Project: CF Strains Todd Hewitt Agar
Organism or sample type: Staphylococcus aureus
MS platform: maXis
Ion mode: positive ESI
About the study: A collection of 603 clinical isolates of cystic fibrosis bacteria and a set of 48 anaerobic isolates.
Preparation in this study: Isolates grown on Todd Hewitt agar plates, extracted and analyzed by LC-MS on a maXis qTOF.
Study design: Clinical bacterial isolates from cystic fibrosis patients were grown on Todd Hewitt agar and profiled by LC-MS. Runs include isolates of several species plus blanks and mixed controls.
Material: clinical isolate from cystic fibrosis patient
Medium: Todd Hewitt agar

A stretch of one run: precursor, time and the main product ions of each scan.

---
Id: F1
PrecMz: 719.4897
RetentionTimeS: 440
masses: [719.4894,699.8133,654.9052,592.2758,578.5195,577.6260,577.5182,576.5056,479.2759,458.2582,414.9469,396.2946,391.0369,377.2328,367.2075,320.8125,286.1802,282.2723,257.9348,255.1487,245.1196,164.9385,162.0535,135.0071,133.0840,132.9913,97.1006,83.0878]
heights: [100.0,8.3,7.4,6.8,24.2,7.7,25.6,9.3,6.9,7.7,7.1,7.4,7.8,8.1,7.8,8.7,10.3,7.2,9.9,6.8,8.2,7.8,8.1,6.8,8.4,7.4,6.9,8.3]

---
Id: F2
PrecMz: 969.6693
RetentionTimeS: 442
masses: [969.6712,965.6965,784.9210,726.1367,686.4479,674.0870,665.1259,609.0367,602.0364,565.2975,548.3611,540.9612,533.2939,523.2791,519.3212,510.3001,485.2383,472.0949,470.0411,406.2549,383.2500,370.2162,301.1417,250.1378,217.1229,151.0099,133.0626,90.9790]
heights: [100.0,12.6,9.4,12.9,10.0,14.7,9.4,10.0,9.8,9.8,9.8,11.4,9.2,9.4,10.8,12.2,11.2,10.4,10.4,10.8,11.0,10.0,9.4,13.3,11.2,10.4,12.9,10.8]

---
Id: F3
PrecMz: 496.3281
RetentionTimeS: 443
masses: [496.3277,494.3063,493.3051,448.3255,447.2933,437.3052,435.3045,434.2884,389.2594,331.2137,322.2071,322.1615,313.1969,281.0918,277.1614,262.8369,253.1463,241.1585,223.1278,215.1472,175.1355,175.1166,165.0869,157.1185,157.1007,139.0470,104.0577,69.9137]
heights: [100.0,15.7,8.0,9.1,8.3,8.7,9.1,16.4,10.6,10.0,8.3,28.1,11.4,7.8,9.2,8.8,9.3,8.5,10.6,8.7,15.4,7.7,8.5,7.6,8.1,9.2,10.4,7.6]

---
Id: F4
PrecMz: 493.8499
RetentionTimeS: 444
masses: [492.2948,491.2754,488.9539,462.0325,438.2339,435.2939,434.2908,389.2538,364.1703,328.2184,327.1784,322.1624,279.1151,277.1657,276.1597,233.1730,223.1228,219.2172,186.1220,175.1328,158.1073,157.1094,135.0788,120.0902,118.0922,117.0885,89.0570,81.0654]
heights: [100.0,39.2,35.7,49.1,39.2,50.3,84.2,54.4,41.5,42.7,34.5,95.3,40.9,48.5,56.7,57.9,38.0,47.4,40.4,35.1,39.2,34.5,43.3,38.6,66.7,90.0,36.3,39.2]

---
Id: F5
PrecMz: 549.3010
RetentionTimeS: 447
masses: [549.3049,380.1729,379.1710,351.1376,336.0225,331.2205,319.1169,310.6613,292.0725,288.1886,284.1188,275.1212,257.1792,249.1704,247.2044,234.1134,233.1335,218.7487,214.9402,191.9836,179.0643,146.9964,138.1218,133.0901,131.0022,121.0647,89.0590,48.9017]
heights: [15.2,27.1,100.0,16.8,11.6,12.3,12.8,11.6,12.6,13.0,11.2,11.6,13.4,15.3,11.9,13.7,14.4,12.1,11.2,12.8,11.4,11.4,11.2,11.0,11.2,21.7,13.0,12.6]

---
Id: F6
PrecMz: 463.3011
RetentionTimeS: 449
masses: [463.3022,461.1911,406.2552,380.1385,378.2571,364.2121,353.1397,345.2336,339.2219,338.9254,337.1661,319.1805,311.2043,294.1299,266.1396,265.1266,237.8540,199.0996,197.9903,191.0260,181.0449,180.1137,166.0409,141.9499,131.0056,129.0955,91.0529,70.0101]
heights: [100.0,10.8,12.3,8.9,10.0,8.9,10.8,8.6,10.3,8.6,11.7,9.0,11.1,8.6,9.6,9.2,9.3,8.6,9.2,8.6,9.2,9.5,9.0,9.2,10.6,9.0,8.4,10.9]

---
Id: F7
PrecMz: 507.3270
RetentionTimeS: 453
masses: [507.3271,505.2377,357.2611,354.0519,349.2616,336.9484,321.2474,318.9746,315.1904,300.2245,281.1216,278.1065,262.0959,261.1152,251.1353,250.9746,236.1220,221.0923,199.1642,181.0942,173.1287,155.0650,149.0060,148.1167,139.0798,135.1135,134.0343,107.0834]
heights: [100.0,13.1,12.7,13.3,12.0,11.4,12.7,14.6,15.3,14.0,12.0,12.9,12.3,11.6,13.8,11.8,13.3,12.5,14.6,14.0,13.3,12.5,12.3,15.3,16.1,12.3,13.5,14.8]

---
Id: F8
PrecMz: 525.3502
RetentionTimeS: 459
masses: [525.3484,522.9508,508.8184,505.3385,491.2554,465.3970,449.2165,448.3206,448.2921,447.2916,445.2690,389.2543,313.2344,313.1935,283.1716,271.1813,238.1115,235.1758,234.1556,233.1771,186.1176,184.9452,176.1365,175.1338,163.1435,133.0842,132.0986,117.0902]
heights: [100.0,4.8,4.6,4.8,4.7,4.5,4.8,5.0,8.8,4.7,4.5,5.7,5.1,7.2,4.7,6.5,4.5,4.4,4.5,7.6,4.5,4.6,5.5,6.8,5.1,8.0,4.4,6.8]

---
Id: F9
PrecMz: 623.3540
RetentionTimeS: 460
masses: [623.3544,621.4500,621.3312,620.4462,620.3438,606.3599,565.2989,445.2544,401.2371,391.1786,377.2369,295.1889,293.1679,261.1664,251.1223,243.2079,242.8745,227.1513,225.9454,209.1157,197.1882,191.1029,168.9661,161.0958,147.1141,147.0781,99.1169,54.9704]
heights: [100.0,13.0,25.3,25.3,11.3,10.2,17.6,9.9,8.9,9.3,8.7,9.9,18.5,9.9,14.2,19.0,10.3,10.0,8.7,26.8,9.7,24.6,8.7,8.6,18.9,9.2,9.4,9.2]

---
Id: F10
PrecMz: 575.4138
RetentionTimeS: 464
masses: [575.4119,573.4188,573.3485,518.2709,517.2847,514.3518,513.3331,491.3427,489.2537,451.4207,433.2881,409.2778,377.2493,369.6772,366.1463,357.1752,338.1614,317.1491,293.1744,266.1444,223.0893,221.1162,206.1115,176.0366,148.0395,135.1206,117.0943,84.0803]
heights: [100.0,10.3,23.4,8.6,9.0,7.8,15.1,9.6,7.8,7.3,7.3,8.7,7.4,8.3,8.1,9.5,7.0,7.0,9.4,6.9,7.8,8.6,7.1,8.2,6.8,7.5,8.2,6.9]

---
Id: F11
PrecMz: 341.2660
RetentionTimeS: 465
masses: [341.2672,316.2822,296.1226,286.2715,283.2624,272.1123,264.1211,258.1077,256.2395,249.0166,228.8717,210.0746,185.8821,177.0879,157.0967,142.0874,140.0968,133.1002,133.0397,111.9336,105.0701,98.9751,95.0839]
heights: [100.0,5.9,3.2,4.8,4.4,6.1,5.6,8.8,7.5,5.6,5.4,5.5,5.5,7.1,5.2,5.5,8.7,4.0,7.1,4.6,7.9,11.2,8.1]

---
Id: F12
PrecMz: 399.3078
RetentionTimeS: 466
masses: [399.3067,359.3348,311.2958,311.1765,310.3004,301.1313,233.1987,227.0917,224.2041,210.1870,208.1428,207.1001,195.1310,191.1526,170.0755,166.0948,165.1023,164.1483,159.1139,151.0343,149.0595,147.0759,137.0710,131.0818,129.9803,125.0597,114.0934,108.0517]
heights: [100.0,14.9,12.6,8.4,10.8,8.4,11.6,12.4,8.8,10.0,10.6,10.6,12.8,10.4,12.4,13.6,14.7,10.4,11.6,9.8,11.0,10.0,10.2,12.2,11.8,11.8,12.0,9.6]

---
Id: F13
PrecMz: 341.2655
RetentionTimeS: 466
masses: [341.2672,337.9672,329.1736,303.1455,279.0620,255.2347,244.9767,216.0986,214.1189,208.9981,205.9828,203.1594,190.1259,177.0189,161.8968,141.0678,138.0991,137.0964]
heights: [100.0,9.7,4.7,7.7,8.9,13.0,7.9,7.1,12.1,10.3,14.6,7.5,11.3,8.5,7.9,7.9,10.5,8.9]

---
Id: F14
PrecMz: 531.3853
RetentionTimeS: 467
masses: [531.3857,529.3259,515.3281,505.0678,485.4830,474.2910,470.2820,365.1896,362.1663,332.1414,313.2698,297.2283,282.9176,281.1377,280.1575,262.1387,256.1597,239.0912,226.8998,221.1425,179.0747,171.1152,161.0631,140.0685,129.0729,120.9566,119.0468,106.9982]
heights: [100.0,5.1,4.8,4.7,6.6,8.3,4.8,6.1,4.7,4.9,6.0,5.0,4.7,4.7,9.2,5.1,4.7,4.7,6.8,5.5,4.8,5.8,5.6,6.1,5.1,5.5,4.9,5.7]

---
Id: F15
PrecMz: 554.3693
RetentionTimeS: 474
masses: [554.3704,551.3519,529.3601,505.3338,496.3577,492.3046,487.2979,469.3531,447.2933,445.2867,422.2314,407.2746,383.1969,376.2431,358.1916,357.1840,346.1993,323.1598,290.3012,290.2552,290.2073,255.1520,233.1754,215.1434,186.1140,175.1276,157.1078,117.1069]
heights: [100.0,5.9,14.6,8.8,6.3,6.4,6.3,6.0,17.3,7.3,5.9,7.9,6.4,26.5,7.9,9.8,5.8,10.4,6.3,5.8,28.3,11.0,6.0,6.0,6.4,6.7,6.6,6.8]

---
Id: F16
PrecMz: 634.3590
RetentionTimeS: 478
masses: [634.3563,632.3452,631.3772,575.3389,574.3369,573.3546,517.3572,493.3253,435.2768,380.2042,379.2212,351.2061,338.1879,321.1812,320.1844,282.1462,278.1739,278.1477,260.1616,244.1967,242.1538,214.1571,173.0741,159.0757,135.1392,133.0925,119.1164,117.0663]
heights: [100.0,11.8,10.5,11.3,18.8,13.9,10.3,9.8,13.3,11.6,9.8,16.4,17.2,12.3,17.0,9.3,16.4,10.0,10.6,9.2,9.3,15.2,12.8,10.8,12.4,10.2,9.8,11.3]

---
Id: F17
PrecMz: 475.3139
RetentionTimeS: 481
masses: [475.3172,437.2946,417.2830,416.2942,415.2830,414.2615,399.2334,394.3246,393.3076,385.0892,364.6528,363.1963,321.2014,303.1645,282.1895,281.1868,259.1756,247.0318,242.1135,240.2303,238.9901,238.1473,236.1803,219.0782,179.0882,162.0513,112.0262,102.0137]
heights: [29.8,14.7,14.2,22.1,32.5,27.8,13.3,21.4,21.0,14.2,14.4,15.3,12.9,32.3,37.5,100.0,19.6,13.8,13.1,13.1,15.1,23.0,15.8,13.3,13.8,14.0,15.1,14.9]

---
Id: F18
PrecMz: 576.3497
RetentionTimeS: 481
masses: [576.3498,574.3458,573.3518,530.8324,516.3293,513.4216,512.1881,464.2108,462.2127,459.3450,424.4328,407.2172,406.2349,404.2377,383.2150,330.1342,291.2035,288.1669,280.1594,253.1052,245.1824,242.2878,235.1061,216.1369,205.0853,195.9511,140.0668,132.1013]
heights: [100.0,24.1,28.1,18.3,30.7,17.1,21.5,24.6,16.2,16.8,16.8,17.4,24.6,16.8,20.0,17.1,18.6,22.0,18.3,19.7,18.6,16.8,24.6,15.9,15.9,16.5,20.0,19.7]

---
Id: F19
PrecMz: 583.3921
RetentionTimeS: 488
masses: [583.3920,581.3582,557.1102,505.3356,447.2931,426.2612,389.2477,371.1845,355.1490,352.2291,334.2355,313.2560,313.1997,295.1211,284.0793,263.1173,245.1698,244.1613,233.1700,216.1719,215.1508,203.0887,186.1213,183.8953,176.0708,164.8265,157.1266,157.1042]
heights: [100.0,12.7,9.0,12.5,9.6,10.0,13.7,8.7,9.6,8.9,8.9,9.0,14.6,9.9,9.6,9.4,9.6,30.8,18.9,9.4,10.2,10.9,26.1,10.5,10.2,10.8,14.7,11.1]

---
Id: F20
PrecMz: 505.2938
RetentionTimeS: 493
masses: [505.3004,499.3077,491.8508,480.2628,459.2252,445.3206,421.9908,406.2945,395.1666,347.2130,336.1903,335.1554,311.6990,294.1974,294.1614,289.1780,276.1506,243.2094,238.1056,223.1336,219.0691,192.1377,190.1204,177.0838,149.0594,135.0003,121.0244,80.9473]
heights: [100.0,7.1,6.7,6.6,7.2,9.5,7.3,8.7,8.0,6.6,6.5,6.7,7.4,6.6,9.6,7.6,9.6,6.6,7.4,9.3,6.9,8.0,9.7,6.5,6.4,7.7,11.2,8.3]

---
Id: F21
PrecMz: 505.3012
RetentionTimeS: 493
masses: [477.3182,463.2001,458.2763,449.3572,447.2845,419.2129,391.2537,343.0223,335.2210,331.1063,293.2218,276.1551,275.0880,241.1121,236.1263,219.0633,211.2113,207.1344,207.0976,177.0885,169.0426,162.0892,153.0489,151.0881,136.0835,135.1113,123.0404,105.0293]
heights: [39.5,56.5,42.9,42.9,44.9,59.9,46.9,40.1,49.0,38.8,40.1,40.1,54.4,39.5,51.0,45.6,40.8,48.3,51.7,100.0,77.5,39.5,38.1,38.8,45.6,38.1,48.3,42.9]

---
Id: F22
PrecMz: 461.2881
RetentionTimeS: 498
masses: [461.2851,459.2552,435.2637,399.1894,399.1576,383.3276,365.2298,350.1947,346.2070,335.1446,327.2290,299.0595,286.8435,262.1815,233.1925,208.0968,197.0936,195.0920,194.0826,194.0521,175.0724,158.0999,151.1076,137.1361,113.0595,109.0624,96.0906,95.0412]
heights: [100.0,11.0,13.0,14.3,12.8,11.5,12.3,10.4,12.3,14.9,11.3,14.9,10.8,12.5,12.1,14.5,12.3,13.2,16.0,12.1,10.6,14.7,12.3,10.8,11.0,13.0,20.8,11.5]

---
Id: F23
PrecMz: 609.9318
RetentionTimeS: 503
masses: [608.3586,607.3571,606.4556,606.3331,563.3624,559.9937,505.3244,497.1194,471.1785,447.2913,422.2107,362.2014,349.3577,332.2207,313.1943,310.1562,309.1837,290.8432,273.1719,245.1662,233.1777,215.1400,204.1521,197.1016,171.1358,168.1891,136.0717,117.0875]
heights: [82.8,83.6,58.6,53.5,56.9,54.3,84.5,55.2,64.6,91.4,56.9,55.2,56.1,61.2,75.0,53.5,59.5,53.5,91.4,69.8,68.1,100.0,59.5,54.3,56.1,58.6,54.3,57.8]

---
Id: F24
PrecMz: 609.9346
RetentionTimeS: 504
masses: [608.3433,607.3599,606.3552,563.3613,447.2845,389.2489,353.2608,351.2148,337.1637,334.2162,331.2055,313.1999,309.1107,301.2415,291.2235,273.1820,264.1865,261.8674,244.1645,234.1808,233.1708,186.1222,177.1195,157.1016,141.0560,132.1011,108.0835,99.0893]
heights: [85.5,48.7,76.7,36.8,51.3,39.9,78.2,35.2,33.7,61.7,46.6,52.8,36.3,34.7,46.1,33.7,35.2,36.8,37.3,37.3,47.1,71.0,33.7,100.0,34.7,46.6,37.8,33.2]

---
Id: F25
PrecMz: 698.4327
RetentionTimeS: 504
masses: [698.4341,696.2950,650.3352,639.4120,638.4128,616.4272,614.3905,561.7695,532.3581,519.2589,495.2824,485.5751,447.9969,414.1055,367.2574,361.2703,360.2231,358.1484,342.2126,340.3213,333.2220,332.1415,297.2009,293.1332,241.1059,223.0979,132.1057,102.8505]
heights: [100.0,6.2,6.4,6.8,26.4,6.5,5.7,6.3,5.8,7.0,5.7,5.8,5.7,5.7,7.2,5.9,9.0,7.4,8.3,5.9,6.4,5.9,6.0,5.9,6.5,6.1,6.7,5.7]

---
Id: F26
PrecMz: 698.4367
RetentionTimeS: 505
masses: [698.4348,642.8846,639.4146,638.4115,622.9303,444.2857,410.2957,409.2575,397.1705,372.1811,367.2208,367.1016,366.2793,362.2083,360.2263,349.1690,334.1519,330.1810,330.1413,318.7050,297.2320,275.1673,273.1561,255.2063,237.1099,229.1605,219.1694,176.1025]
heights: [100.0,5.5,9.4,11.2,5.2,6.2,5.5,8.2,6.6,5.4,6.9,5.3,5.2,5.2,8.3,5.2,5.1,5.2,5.7,5.8,6.4,5.9,5.2,5.7,5.3,5.8,5.6,5.9]

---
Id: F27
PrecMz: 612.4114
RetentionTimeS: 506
masses: [612.4106,610.4282,610.3679,609.3309,563.3765,552.3732,545.3652,505.3360,448.2969,447.2903,429.2768,389.2524,371.2372,368.3485,334.1959,331.2052,313.1987,273.1927,244.1603,234.1742,233.1722,215.1650,215.1443,186.1221,175.1357,157.1002,118.0939,117.0898]
heights: [100.0,2.4,2.4,2.9,3.7,2.6,2.2,7.5,2.5,8.6,2.4,6.8,2.2,2.5,2.8,2.8,2.3,2.8,4.9,2.1,4.0,2.8,3.2,8.5,5.5,7.7,3.4,9.6]

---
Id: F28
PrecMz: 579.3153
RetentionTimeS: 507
masses: [576.3477,520.2540,519.2705,462.2771,461.2817,419.2191,353.0732,336.1868,327.1863,309.1567,290.1733,271.1166,267.1586,260.1582,253.1065,251.0895,243.1076,224.1210,213.0966,211.0957,210.0817,209.0807,194.0912,168.0041,147.0820,107.0869,100.0973,92.0250]
heights: [28.1,21.2,22.0,15.7,13.8,13.6,14.3,14.7,18.4,14.5,25.0,14.3,21.0,18.9,30.6,16.4,13.4,15.5,14.9,100.0,14.1,29.6,13.8,14.5,13.4,14.5,14.5,15.3]

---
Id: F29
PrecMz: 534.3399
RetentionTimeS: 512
masses: [534.3398,478.2762,475.3009,474.2765,463.8464,449.1634,448.9823,424.2810,424.2164,423.2570,423.2157,422.2155,416.9951,369.1000,366.2107,363.1696,284.1731,278.1625,262.1378,222.1110,221.1205,217.1198,209.1880,203.1035,201.0879,189.8958,98.1004,81.0673]
heights: [100.0,6.3,2.3,3.5,2.3,2.2,2.6,2.1,2.9,3.0,4.7,32.3,2.1,2.3,2.2,2.3,2.2,2.1,2.9,6.0,3.1,2.3,2.3,3.0,2.1,2.1,3.5,2.6]

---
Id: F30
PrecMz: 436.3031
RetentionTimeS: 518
masses: [436.3002,427.2917,367.2803,365.0625,328.2726,325.2253,325.1779,324.2366,324.1761,305.9905,303.2460,298.1853,296.1880,279.1917,266.0792,250.1848,245.1199,226.1429,215.1295,212.0559,208.1426,203.0688,200.1670,198.0799,179.1013,168.8474,135.1135,110.1008]
heights: [100.0,8.7,8.3,9.7,8.0,8.1,12.6,8.3,44.8,8.3,9.7,8.7,9.7,8.7,8.0,9.2,15.0,8.1,8.0,12.7,9.9,9.0,8.7,8.3,9.6,12.6,13.3,9.0]
